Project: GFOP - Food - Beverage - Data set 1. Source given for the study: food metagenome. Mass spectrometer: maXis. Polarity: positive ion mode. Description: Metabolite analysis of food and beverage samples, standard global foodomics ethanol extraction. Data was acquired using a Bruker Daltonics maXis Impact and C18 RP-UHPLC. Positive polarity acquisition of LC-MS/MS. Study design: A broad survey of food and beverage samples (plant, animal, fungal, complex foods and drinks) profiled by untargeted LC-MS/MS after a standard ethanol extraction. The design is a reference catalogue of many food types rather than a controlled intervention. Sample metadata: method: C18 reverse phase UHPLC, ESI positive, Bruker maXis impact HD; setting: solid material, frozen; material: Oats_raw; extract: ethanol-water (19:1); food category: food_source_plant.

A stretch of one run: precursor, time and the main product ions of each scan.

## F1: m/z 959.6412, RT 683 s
strong (>30%): 959.6414
medium (5-30%): 200.1175
weak (<5%): 87.0444 475.2997 591.3793 649.4113 765.4931 881.5930 957.1532 957.6775

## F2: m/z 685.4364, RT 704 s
strong (>30%): 685.4370

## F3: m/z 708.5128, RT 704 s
strong (>30%): 495.2659 551.3287 552.3340 607.3920 608.3958 663.4544 664.4575
medium (5-30%): 439.2064 496.2680 665.4631

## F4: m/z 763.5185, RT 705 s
strong (>30%): 101.0712
medium (5-30%): 102.0733 120.9665 164.0079 599.5027 603.5343 621.4871 625.5190 719.4642 763.5081

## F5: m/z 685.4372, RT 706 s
strong (>30%): 685.4371

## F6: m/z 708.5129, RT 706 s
strong (>30%): 495.2677 551.3294 552.3338 607.3926 608.3947 663.4554 664.4573
medium (5-30%): 439.2049 496.2712 665.4584

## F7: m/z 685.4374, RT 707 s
strong (>30%): 685.4374

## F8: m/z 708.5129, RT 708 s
strong (>30%): 495.2659 551.3298 552.3333 607.3920 608.3958 663.4551 664.4586
medium (5-30%): 439.2038 496.2698 609.3995

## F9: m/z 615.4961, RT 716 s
strong (>30%): 615.4973
weak (<5%): 615.5986

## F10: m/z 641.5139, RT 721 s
strong (>30%): 641.5126
weak (<5%): 283.2681

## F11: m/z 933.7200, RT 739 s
strong (>30%): 933.7176
medium (5-30%): 637.4794
weak (<5%): 319.2182 638.4930 653.4688 654.4832 930.6252 931.1287 931.5684 931.6271

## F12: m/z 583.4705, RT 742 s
strong (>30%): 583.4711
medium (5-30%): 184.1676 282.2820 580.5787 581.5880
